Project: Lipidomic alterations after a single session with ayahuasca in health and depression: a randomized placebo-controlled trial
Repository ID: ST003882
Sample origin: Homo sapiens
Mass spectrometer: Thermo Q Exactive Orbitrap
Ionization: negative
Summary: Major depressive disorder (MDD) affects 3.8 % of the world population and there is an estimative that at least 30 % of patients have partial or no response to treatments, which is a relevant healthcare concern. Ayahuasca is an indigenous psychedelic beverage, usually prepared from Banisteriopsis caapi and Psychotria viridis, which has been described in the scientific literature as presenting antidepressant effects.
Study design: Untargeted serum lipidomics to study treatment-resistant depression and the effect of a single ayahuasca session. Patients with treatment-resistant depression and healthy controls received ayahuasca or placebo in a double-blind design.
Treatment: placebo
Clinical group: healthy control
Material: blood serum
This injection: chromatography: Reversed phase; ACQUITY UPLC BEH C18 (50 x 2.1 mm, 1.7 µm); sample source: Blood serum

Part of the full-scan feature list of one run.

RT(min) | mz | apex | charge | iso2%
8.70 | 663.3187 | 3.1e5 | - | -
8.70 | 544.2310 | 2.9e5 | - | -
8.70 | 463.3280 | 2.1e5 | - | -
8.70 | 441.0183 | 1.8e5 | - | -
8.70 | 605.2506 | 1.7e5 | - | -
8.70 | 698.3287 | 1.5e5 | - | -
8.70 | 364.9856 | 1.4e5 | - | -
8.70 | 343.1760 | 1.3e5 | - | -
8.70 | 276.9429 | 1.3e5 | - | -
8.70 | 229.1079 | 1.3e5 | - | -
8.70 | 418.3269 | 1.1e5 | - | -
8.72 | 242.1761 | 2.6e5 | - | -
8.72 | 495.4416 | 2.0e5 | - | -
8.72 | 637.3060 | 2.0e5 | - | -
8.72 | 647.5111 | 1.8e5 | - | -
8.72 | 465.2348 | 1.4e5 | - | -
8.72 | 843.5921 | 1.2e5 | - | -
8.72 | 294.1794 | 1.2e5 | - | -
8.72 | 433.2087 | 1.1e5 | - | -
8.72 | 418.3445 | 1.0e5 | - | -
8.72 | 379.1979 | 8.5e4 | - | -
8.73 | 495.3175 | 2.2e5 | - | -
8.73 | 487.2093 | 2.1e5 | - | -
8.73 | 168.0196 | 1.5e5 | - | -
8.73 | 162.0195 | 1.2e5 | - | -
8.74 | 224.0233 | 1.8e5 | - | -
8.74 | 202.9971 | 1.6e5 | - | -
8.74 | 449.0987 | 1.5e5 | - | -
8.74 | 418.9136 | 1.5e5 | - | -
8.74 | 173.0454 | 1.2e5 | - | -
8.75 | 396.3477 | 3.3e5 | - | -
8.75 | 150.0018 | 2.9e5 | - | -
8.75 | 525.3094 | 2.6e5 | - | -
8.75 | 285.2707 | 2.2e5 | - | -
8.75 | 731.4771 | 2.1e5 | - | -
8.75 | 816.5761 | 2.0e5 | - | -
8.75 | 446.2604 | 1.9e5 | - | -
8.75 | 203.0295 | 1.7e5 | - | -
8.75 | 372.3040 | 1.5e5 | - | -
8.75 | 249.1494 | 1.5e5 | - | -
8.75 | 549.2950 | 1.4e5 | - | -
8.75 | 306.0267 | 1.1e5 | - | -
8.75 | 255.1241 | 1.0e5 | - | -
8.76 | 216.9919 | 4.1e5 | - | -
8.76 | 621.2078 | 2.2e5 | - | -
8.76 | 479.3061 | 2.0e5 | - | -
8.76 | 466.3536 | 1.9e5 | - | -
8.78 | 521.2777 | 3.0e5 | - | -
8.78 | 586.3338 | 2.9e5 | - | -
8.78 | 297.2800 | 2.8e5 | - | -
8.78 | 793.5678 | 2.3e5 | - | -
8.79 | 141.0112 | 3.4e5 | - | -
8.79 | 373.1863 | 2.3e5 | - | -
8.79 | 274.9621 | 2.0e5 | - | -
8.79 | 287.0445 | 1.9e5 | - | -
8.79 | 329.1604 | 1.9e5 | - | -
8.79 | 116.5792 | 1.8e5 | - | -
8.79 | 625.2867 | 1.7e5 | - | -
8.79 | 180.0665 | 1.7e5 | - | -
8.79 | 315.9271 | 1.6e5 | - | -
8.79 | 141.0245 | 1.4e5 | - | -
8.79 | 333.1552 | 1.1e5 | - | -
8.80 | 314.9802 | 2.1e5 | - | -
8.80 | 369.3012 | 2.0e5 | - | -
8.80 | 259.1551 | 1.8e5 | - | -
8.80 | 178.0953 | 1.8e5 | - | -
8.80 | 112.9825 | 1.4e5 | - | -
8.80 | 327.2538 | 1.4e5 | - | -
8.80 | 259.1189 | 1.3e5 | - | -
8.81 | 325.3113 | 3.7e5 | - | -
8.81 | 517.2655 | 3.2e5 | - | -
8.81 | 693.3007 | 2.0e5 | - | -
8.81 | 257.1031 | 1.8e5 | - | -
8.81 | 387.3292 | 1.5e5 | - | -
8.81 | 301.0106 | 1.3e5 | - | -
8.81 | 496.3408 | 1.2e5 | - | -
8.81 | 216.0042 | 1.2e5 | - | -
8.81 | 359.2077 | 1.2e5 | - | -
8.82 | 365.0317 | 3.1e5 | - | -
8.82 | 694.2473 | 2.5e5 | - | -
8.82 | 515.2811 | 2.4e5 | - | -
8.82 | 257.1395 | 2.0e5 | - | -
8.82 | 517.3017 | 1.6e5 | - | -
8.82 | 509.3339 | 1.5e5 | - | -
8.82 | 243.1601 | 1.3e5 | - | -
8.84 | 217.0135 | 3.9e5 | - | -
8.84 | 465.3611 | 3.7e5 | - | -
8.84 | 391.3155 | 3.1e5 | - | -
8.84 | 336.9643 | 2.2e5 | - | -
8.84 | 302.9990 | 2.0e5 | - | -
8.84 | 789.6124 | 1.9e5 | - | -
8.84 | 270.2523 | 1.9e5 | - | -
8.84 | 691.3383 | 1.5e5 | - | -
8.84 | 317.1967 | 1.5e5 | - | -
8.84 | 341.1959 | 1.5e5 | - | -
8.84 | 360.0166 | 1.4e5 | - | -
8.84 | 403.1966 | 1.3e5 | - | -
8.85 | 199.0455 | 1.7e5 | - | -
8.85 | 698.3285 | 1.5e5 | - | -
8.86 | 229.1443 | 1.3e5 | - | -
8.87 | 637.3053 | 2.5e5 | - | -
8.87 | 132.8678 | 2.1e5 | - | -
8.87 | 425.3643 | 1.9e5 | - | -
8.87 | 157.0506 | 1.8e5 | - | -
8.87 | 561.3251 | 1.6e5 | - | -
8.87 | 113.0608 | 1.5e5 | - | -
8.87 | 122.0329 | 1.3e5 | - | -
8.87 | 159.1025 | 1.2e5 | - | -
8.87 | 225.1130 | 1.0e5 | - | -
8.89 | 595.2760 | 3.4e5 | - | -
8.89 | 417.3407 | 3.3e5 | - | -
8.89 | 116.3283 | 2.7e5 | - | -
8.89 | 676.2921 | 2.6e5 | - | -
8.89 | 671.2962 | 2.5e5 | - | -
8.89 | 466.2650 | 2.3e5 | - | -
8.89 | 717.4625 | 2.1e5 | - | -
8.89 | 431.2277 | 2.1e5 | - | -
8.89 | 640.2652 | 2.0e5 | - | -
8.89 | 377.0034 | 2.0e5 | - | -
8.89 | 364.9855 | 1.5e5 | - | -
8.89 | 148.9699 | 1.4e5 | - | -
8.89 | 378.0585 | 1.3e5 | - | -
8.91 | 487.2898 | 3.4e5 | - | -
8.91 | 118.9695 | 2.0e5 | - | -
8.91 | 156.0049 | 1.0e5 | - | -
8.92 | 313.1297 | 1.8e5 | - | -
8.92 | 126.9872 | 1.5e5 | - | -
8.92 | 357.1919 | 1.5e5 | - | -
8.93 | 603.3069 | 3.0e5 | - | -
8.93 | 211.1339 | 2.2e5 | - | -
8.93 | 476.9853 | 2.1e5 | - | -
8.93 | 522.2382 | 2.1e5 | - | -
8.93 | 625.2867 | 2.0e5 | - | -
8.93 | 466.0419 | 1.9e5 | - | -
8.93 | 390.9140 | 1.8e5 | - | -
8.93 | 619.3248 | 1.8e5 | - | -
8.93 | 532.2866 | 1.7e5 | - | -
8.93 | 411.3484 | 1.6e5 | - | -
8.93 | 259.1552 | 1.6e5 | - | -
8.93 | 448.9989 | 1.3e5 | - | -
8.94 | 200.1737 | 2.0e5 | - | -
8.94 | 329.1605 | 1.8e5 | - | -
8.94 | 437.0253 | 1.8e5 | - | -
8.94 | 793.5681 | 1.7e5 | - | -
8.94 | 331.1761 | 1.5e5 | - | -
8.94 | 549.2956 | 1.5e5 | - | -
8.94 | 201.0768 | 1.4e5 | - | -
8.94 | 192.1391 | 1.3e5 | - | -
8.94 | 197.3093 | 1.1e5 | - | -
8.96 | 563.2750 | 3.1e5 | - | -
8.96 | 201.1132 | 2.9e5 | - | -
8.96 | 279.0389 | 2.0e5 | - | -
8.96 | 203.0297 | 1.7e5 | - | -
8.96 | 839.5742 | 1.7e5 | - | -
8.96 | 271.2283 | 1.5e5 | - | -
8.96 | 408.2865 | 1.4e5 | - | -
8.96 | 301.1655 | 1.4e5 | - | -
8.96 | 213.0152 | 1.2e5 | - | -
8.97 | 137.0274 | 3.5e5 | - | -
8.97 | 141.0110 | 3.1e5 | - | -
8.97 | 227.1289 | 2.0e5 | - | -
8.97 | 100.9336 | 1.9e5 | - | -
8.97 | 239.1288 | 1.7e5 | - | -
8.97 | 194.9886 | 1.5e5 | - | -
8.97 | 294.1793 | 1.2e5 | - | -
8.98 | 566.3800 | 1.8e5 | - | -
8.98 | 200.9451 | 1.6e5 | - | -
8.98 | 301.0776 | 1.5e5 | - | -
8.98 | 352.2131 | 8.9e4 | - | -
8.99 | 545.2838 | 4.1e5 | - | -
8.99 | 565.2675 | 2.2e5 | - | -
8.99 | 300.0812 | 1.5e5 | - | -
8.99 | 687.3076 | 1.4e5 | - | -
8.99 | 126.9872 | 1.3e5 | - | -
8.99 | 459.2613 | 1.1e5 | - | -
9.01 | 697.3267 | 4.0e5 | - | -
9.01 | 304.9641 | 2.5e5 | - | -
9.01 | 801.2626 | 1.9e5 | - | -
9.01 | 287.0445 | 1.7e5 | - | -
9.01 | 162.0196 | 1.4e5 | - | -
9.01 | 366.2711 | 1.1e5 | - | -
9.02 | 854.5923 | 4.0e5 | 1 | -
9.02 | 693.2472 | 3.5e5 | - | -
9.02 | 519.3486 | 2.7e5 | - | -
9.02 | 548.2972 | 2.1e5 | - | -
9.02 | 434.8602 | 1.7e5 | - | -
9.02 | 300.2626 | 1.4e5 | - | -
9.03 | 548.3144 | 2.9e5 | - | -
9.03 | 605.2507 | 2.1e5 | - | -
9.03 | 466.5769 | 2.0e5 | - | -
9.03 | 448.2920 | 2.0e5 | - | -
9.03 | 731.4770 | 1.9e5 | - | -
9.03 | 418.9136 | 1.7e5 | - | -
9.03 | 215.1289 | 1.5e5 | - | -
9.03 | 356.9647 | 1.5e5 | - | -
9.03 | 407.2941 | 1.4e5 | - | -
9.04 | 345.1553 | 1.7e5 | - | -
9.04 | 113.0608 | 1.6e5 | - | -
9.04 | 231.0874 | 1.5e5 | - | -
9.04 | 776.6160 | 1.3e5 | - | -
